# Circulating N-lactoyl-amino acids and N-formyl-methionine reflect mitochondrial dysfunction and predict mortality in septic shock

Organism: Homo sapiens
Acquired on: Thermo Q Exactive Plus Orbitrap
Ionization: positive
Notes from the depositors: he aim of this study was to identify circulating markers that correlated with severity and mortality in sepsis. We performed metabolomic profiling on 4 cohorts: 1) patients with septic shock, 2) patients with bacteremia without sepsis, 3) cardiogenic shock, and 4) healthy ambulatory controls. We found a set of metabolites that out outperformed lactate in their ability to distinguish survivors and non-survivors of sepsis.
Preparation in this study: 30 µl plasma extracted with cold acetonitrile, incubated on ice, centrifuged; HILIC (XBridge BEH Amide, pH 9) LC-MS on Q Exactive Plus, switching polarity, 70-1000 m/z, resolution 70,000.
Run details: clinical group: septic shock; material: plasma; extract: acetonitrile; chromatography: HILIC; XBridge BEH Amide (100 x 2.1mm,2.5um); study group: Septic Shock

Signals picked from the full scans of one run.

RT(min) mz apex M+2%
14.76 190.107 3.7e4 -
14.76 228.269 3.3e4 -
14.80 202.217 1.6e5 -
14.80 272.295 4.1e4 -
14.80 360.128 4.1e4 -
14.83 75.055 6.4e5 -
14.83 174.185 4.4e4 -
14.83 205.170 3.9e4 -
14.85 375.098 5.4e4 -
14.87 88.076 1.0e6 -
14.93 191.154 1.6e5 -
14.96 88.076 1.1e6 -
14.96 165.139 7.5e4 -
15.02 177.139 2.0e5 -
15.04 185.165 3.9e4 -
15.06 137.107 3.0e5 -
15.06 120.081 2.2e5 -
15.06 139.988 3.3e4 -
15.13 136.112 5.3e4 -
